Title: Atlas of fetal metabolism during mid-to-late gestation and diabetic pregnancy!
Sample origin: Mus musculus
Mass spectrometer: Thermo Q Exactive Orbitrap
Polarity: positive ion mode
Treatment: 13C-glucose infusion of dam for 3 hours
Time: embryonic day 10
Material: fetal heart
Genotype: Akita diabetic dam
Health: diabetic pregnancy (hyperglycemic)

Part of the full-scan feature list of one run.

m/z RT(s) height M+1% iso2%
200.1651 209 1.2e5 11 -
97.0404 209 7.1e4 - -
220.0326 209 6.8e4 - -
260.1612 209 4.0e4 - -
156.0296 209 3.9e4 - -
272.1181 209 3.5e4 - -
118.0504 209 3.3e4 - -
234.1514 209 3.1e4 - -
220.1041 209 2.9e4 - -
268.1194 209 2.7e4 - -
434.0396 209 2.2e4 - -
254.1027 209 2.2e4 - -
236.0922 209 2.2e4 - -
118.0692 209 1.4e4 - -
139.0506 212 1.2e5 - -
276.1964 212 1.1e5 - -
258.1090 212 1.0e5 - -
220.1096 212 5.8e4 - -
453.1885 212 4.4e4 - -
372.0784 212 3.4e4 - -
220.0741 212 3.1e4 - -
162.0667 212 3.0e4 - -
268.0573 212 2.8e4 - -
165.1139 212 2.6e4 - -
158.0429 212 2.1e4 - -
99.0560 212 1.9e4 - -
288.2539 212 1.8e4 - -
226.1077 212 1.5e4 - -
323.1818 215 1.1e5 13 -
276.1811 215 1.0e5 15 -
258.0744 215 7.4e4 - -
114.0554 215 4.6e4 - -
191.0492 215 3.6e4 - -
221.1160 215 3.3e4 - -
217.0826 215 2.9e4 - -
342.2028 215 2.8e4 - -
246.1454 215 2.7e4 - -
293.2593 215 2.5e4 - -
264.0824 215 2.2e4 - -
391.9615 215 2.1e4 - -
267.9854 215 1.8e4 - -
346.0741 215 1.7e4 - -
98.0237 215 1.6e4 - -
332.1863 215 1.6e4 - -
223.0968 215 1.3e4 - -
226.1807 215 1.2e4 - -
220.1073 218 6.7e4 - -
246.1149 218 6.1e4 - -
136.0790 218 5.9e4 - -
324.0923 218 4.9e4 - -
156.0407 218 4.5e4 - -
464.2072 218 4.2e4 - -
461.2113 218 4.2e4 - -
220.1453 218 4.1e4 - -
180.0871 218 4.0e4 - -
261.0292 218 3.2e4 - -
220.1328 218 2.8e4 - -
236.1133 218 1.9e4 - -
250.1291 218 1.5e4 - -
262.1444 218 1.2e4 - -
196.0644 221 1.4e5 - -
220.0826 221 8.7e4 - -
355.1730 221 8.1e4 - -
212.0612 221 7.1e4 - -
347.1501 221 6.6e4 - -
220.1296 221 6.3e4 - -
147.0761 221 3.8e4 - -
242.1132 221 3.6e4 - -
220.1624 221 2.5e4 - -
296.0899 221 2.3e4 - -
227.1031 221 2.0e4 - -
231.1437 221 1.9e4 - -
233.1137 221 1.5e4 - -
265.1765 221 1.4e4 - -
137.0593 224 1.4e5 - -
184.0973 224 6.8e4 - -
220.2044 224 6.0e4 - -
136.1041 224 5.8e4 - -
136.0567 224 5.3e4 - -
127.0160 224 5.0e4 - -
178.0538 224 4.1e4 - -
182.0566 224 4.1e4 - -
136.0579 224 3.9e4 - -
175.1082 224 3.4e4 - -
136.0516 224 2.5e4 - -
220.0980 224 2.2e4 - -
234.1706 224 1.9e4 - -
154.0727 224 1.8e4 - -
218.0462 224 1.7e4 - -
199.1698 224 1.5e4 - -
186.1494 224 1.3e4 - -
279.1020 224 1.2e4 - -
328.1396 228 6.1e4 - -
303.1344 228 5.4e4 - -
90.0558 228 5.2e4 - -
313.1762 228 4.6e4 - -
115.0872 228 4.6e4 - -
114.0810 228 3.1e4 - -
186.0766 228 2.9e4 - -
401.2484 228 2.4e4 - -
259.1294 228 1.9e4 - -
334.1598 228 1.9e4 - -
390.2241 228 1.8e4 - -
227.1256 228 1.7e4 - -
213.0525 228 1.6e4 - -
215.1396 231 2.0e5 12 -
199.1572 231 1.3e5 32 -
155.0455 231 9.2e4 - -
200.2378 231 9.2e4 - -
182.1028 231 6.3e4 - -
167.0455 231 5.8e4 - -
146.1180 231 5.3e4 - -
136.0808 231 4.3e4 - -
253.0937 231 2.7e4 - -
140.0710 231 2.4e4 - -
136.0405 231 2.4e4 - -
254.1240 231 2.2e4 - -
245.0958 231 2.2e4 - -
462.1912 231 1.8e4 - -
117.0664 231 1.7e4 - -
135.0760 231 1.6e4 - -
271.0939 231 1.5e4 - -
246.0981 231 1.5e4 - -
171.0768 234 4.2e4 - -
192.0871 234 3.7e4 - -
168.0329 234 3.5e4 - -
114.0992 234 3.2e4 - -
165.0763 234 2.9e4 - -
178.1336 234 2.8e4 - -
215.1033 234 2.6e4 - -
167.0763 234 2.5e4 - -
189.0875 234 2.3e4 - -
177.1126 234 2.2e4 - -
194.1029 234 1.9e4 - -
127.0507 234 1.8e4 - -
173.0926 234 1.7e4 - -
416.0287 234 1.7e4 - -
164.0833 234 1.6e4 - -
415.2120 234 1.4e4 - -
142.0867 237 1.4e5 9 -
166.0285 237 8.7e4 - -
192.0694 237 6.9e4 - -
179.0918 237 5.5e4 - -
325.1545 237 5.4e4 - -
383.2182 237 5.2e4 - -
148.1336 237 4.7e4 - -
220.1276 237 3.9e4 - -
276.1270 237 2.7e4 - -
115.1236 237 2.5e4 - -
114.0799 237 2.4e4 - -
211.1181 237 2.2e4 - -
140.0458 237 2.1e4 - -
181.0533 237 2.0e4 - -
329.1429 237 1.8e4 - -
152.0571 237 1.6e4 - -
394.1894 237 1.5e4 - -
245.1135 237 1.4e4 - -
278.2120 237 1.3e4 - -
237.0873 241 1.6e5 13 -
166.0622 241 1.4e5 - -
226.0827 241 1.2e5 15 -
385.1975 241 9.8e4 18 -
149.0812 241 9.6e4 - -
229.1552 241 8.6e4 - -
166.1076 241 6.7e4 - -
257.1498 241 4.7e4 - -
288.0921 241 4.6e4 - -
255.1453 241 4.3e4 - -
143.1183 241 4.2e4 - -
115.0638 241 4.1e4 - -
248.1703 241 3.8e4 - -
210.1149 241 3.6e4 - -
212.1495 241 3.4e4 - -
212.0537 241 3.2e4 - -
167.0978 241 2.8e4 - -
126.0666 241 2.7e4 - -
293.0475 241 2.7e4 - -
208.0644 241 2.0e4 - -
141.0298 241 1.8e4 - -
184.1099 241 1.6e4 - -
448.1753 241 1.3e4 - -
302.1391 244 1.3e5 - -
270.1551 244 1.2e5 - -
300.1213 244 1.1e5 - -
331.1656 244 1.0e5 - -
298.1151 244 9.6e4 12 -
212.0849 244 8.7e4 - -
205.0478 244 8.3e4 - -
188.0686 244 8.2e4 - -
404.2188 244 7.5e4 30 -
141.0662 244 7.4e4 - -
212.1312 244 7.2e4 - -
125.0714 244 5.9e4 - -
300.1753 244 5.7e4 - -
210.0508 244 5.7e4 - -
198.1341 244 4.7e4 - -
526.2193 244 4.5e4 - -
131.0496 244 4.1e4 - -
152.0380 244 4.1e4 - -
324.1294 244 3.8e4 - -
131.0707 244 3.6e4 - -
263.1107 244 3.5e4 - -
212.0818 244 3.5e4 - -
336.1928 244 3.1e4 - -
101.0717 244 3.1e4 - -
193.1341 244 2.7e4 - -
652.3763 244 2.3e4 - -
352.1245 244 2.1e4 - -
259.0695 244 2.0e4 - -
150.0766 244 2.0e4 - -
365.2076 244 1.9e4 - -
91.0544 244 1.9e4 - -
125.0602 244 1.9e4 - -
251.0548 244 1.6e4 - -
180.0330 247 2.3e5 - -
294.1552 247 1.8e5 27 19
166.1106 247 1.8e5 - -
166.0940 247 1.2e5 - -
166.0926 247 1.0e5 - -
103.0550 247 6.4e4 - -
166.0777 247 6.2e4 - -
476.2305 247 5.8e4 - -
149.0602 247 5.8e4 - -
166.0962 247 5.7e4 - -
400.1618 247 4.8e4 - -
168.0906 247 4.8e4 - -
311.1513 247 4.3e4 - -
167.1150 247 4.3e4 - -
118.0657 247 3.8e4 - -
190.0866 247 2.9e4 - -
266.1401 247 2.9e4 - -
276.1446 247 2.8e4 - -
166.0980 247 2.6e4 - -
329.0850 247 2.6e4 - -
472.1824 247 2.5e4 - -
207.1134 247 2.3e4 - -
120.0960 247 2.3e4 - -
182.0486 247 2.0e4 - -
478.1472 247 2.0e4 - -
184.1460 247 1.9e4 - -
191.0455 247 1.8e4 - -
182.0818 247 1.7e4 - -
252.0492 247 1.6e4 - -
166.0307 250 1.8e5 - -
446.2199 250 1.4e5 15 -
216.1236 250 1.2e5 - -
328.1777 250 1.0e5 19 -
333.1330 250 5.0e4 - -
406.1341 250 4.7e4 - -
137.0383 250 4.5e4 - -
257.0853 250 3.6e4 - -
445.2234 250 3.4e4 - -
139.0982 250 3.2e4 - -
244.0641 250 2.8e4 - -
327.1813 250 2.8e4 - -
505.2339 250 2.4e4 - -
171.1383 250 2.1e4 - -
178.0866 250 1.9e4 - -
202.0149 250 1.4e4 - -
298.1674 253 2.3e5 16 -
281.1408 253 2.1e5 11 -
159.0632 253 1.7e5 - -
258.0815 253 1.6e5 - -
166.1428 253 1.3e5 - -
101.0604 253 1.1e5 - -
302.1602 253 8.7e4 - -
303.1218 253 5.6e4 - -
280.1445 253 5.1e4 - -
255.1353 253 4.3e4 - -
167.0691 253 3.7e4 - -
167.1482 253 3.7e4 - -
402.1412 253 2.7e4 - -
185.0578 253 2.5e4 - -
71.0500 253 2.3e4 - -
258.1553 253 2.0e4 - -
201.0875 253 1.8e4 - -
302.1253 256 2.8e5 - -
114.0556 256 2.0e5 - -
254.1410 256 1.1e5 - -
166.0505 256 5.8e4 - -
297.1716 256 5.2e4 - -
384.2041 256 4.1e4 - -
237.1144 256 3.3e4 - -
83.0500 256 2.8e4 - -
440.0640 256 2.8e4 - -
252.1253 259 1.3e5 24 -
227.1394 259 6.8e4 - -
129.1028 259 5.9e4 - -
137.0986 259 4.8e4 - -
251.1288 259 3.7e4 - -
253.1445 259 3.3e4 - -
195.0884 259 3.3e4 - -
137.0866 259 3.0e4 - -
163.1073 259 2.6e4 - -
356.1553 259 2.0e4 - -
173.0562 259 1.8e4 - -
181.0611 259 1.6e4 - -
164.0380 262 2.3e5 9 -
180.0693 262 2.1e5 10 -
159.0281 262 1.2e5 - -
212.1286 262 8.7e4 - -
239.1031 262 4.4e4 - -
442.2459 262 3.7e4 - -
212.1093 262 3.5e4 - -
212.1125 262 3.1e4 - -
138.0433 262 3.0e4 - -
255.2184 262 2.8e4 - -
103.0509 262 2.7e4 - -
438.1977 262 2.3e4 - -
144.1210 262 2.3e4 - -
595.1564 262 2.2e4 - -
204.1545 265 2.6e5 12 -
268.1759 265 2.2e5 - -
132.1187 265 2.1e5 - -
117.1392 265 1.9e5 - -
200.1764 265 1.7e5 - -
573.1750 265 1.4e5 26 -
412.2353 265 1.2e5 - -
132.1223 265 9.4e4 - -
120.1024 265 9.2e4 - -
158.0816 265 8.4e4 - -
361.1399 265 5.6e4 - -
372.1496 265 4.8e4 - -
344.1936 265 4.4e4 - -
132.0804 265 4.1e4 - -
330.0604 265 3.4e4 - -
231.1085 265 3.1e4 - -
411.2388 265 3.1e4 - -
183.0422 265 2.7e4 - -
307.1517 265 2.5e4 - -
225.0986 265 2.2e4 - -
112.0763 265 1.7e4 - -
153.0662 265 1.5e4 - -
197.1138 269 2.6e5 - -
132.0855 269 2.6e5 - -
204.1112 269 2.2e5 - -
240.1096 269 1.3e5 14 -
384.0686 269 8.7e4 19 -
212.0637 269 7.4e4 - -
132.0918 269 5.4e4 - -
204.0978 269 5.0e4 - -
492.2351 269 4.6e4 - -
263.1688 269 4.5e4 - -
365.0967 269 4.3e4 - -
345.1312 269 4.0e4 - -
350.1452 269 3.7e4 - -
169.0612 269 3.0e4 - -
256.0972 269 3.0e4 - -
138.0764 269 2.8e4 - -
110.0355 269 2.5e4 - -
232.1295 269 2.5e4 - -
132.0970 272 2.1e5 - -
204.1431 272 1.2e5 - -
132.1237 272 9.4e4 - -
132.1125 272 6.2e4 - -
175.0021 272 4.3e4 - -
376.2336 272 2.5e4 - -
297.1453 272 2.2e4 - -
133.0798 272 2.1e4 - -
204.0441 275 2.5e5 - -
126.0780 275 1.9e5 - -
204.1640 275 1.5e5 12 -
192.0659 275 1.2e5 - -
76.0765 275 1.1e5 - -
127.1236 275 8.1e4 - -
420.1806 275 7.1e4 - -
221.0925 275 6.8e4 - -
132.0938 275 6.1e4 - -
102.0669 275 5.1e4 - -
176.0664 275 3.4e4 - -
342.3120 275 3.1e4 - -
132.1436 278 2.2e5 - -
204.1038 278 1.2e5 - -
231.0746 278 1.2e5 - -
204.1466 278 8.4e4 - -
145.0499 278 7.3e4 - -
204.1393 278 7.0e4 - -
163.0798 278 5.1e4 - -
201.1966 278 5.1e4 - -
173.1289 278 4.7e4 - -
132.1105 278 4.0e4 - -
122.0695 278 3.3e4 - -
288.1233 278 3.3e4 - -
115.0872 278 2.6e4 - -
318.1324 278 2.1e4 - -
314.1371 278 2.0e4 - -
205.1215 282 1.7e5 - -
186.1607 282 1.4e5 - -
132.1090 282 7.3e4 - -
118.0505 282 6.1e4 - -
445.1656 282 4.6e4 - -
277.1762 282 4.2e4 - -
136.0760 282 4.0e4 - -
217.0688 282 3.7e4 - -
267.1344 282 2.9e4 - -
299.1352 282 2.7e4 - -
201.1239 282 2.4e4 - -
444.2706 282 2.2e4 - -
83.0612 282 1.2e4 - -
204.0845 285 1.6e5 - -
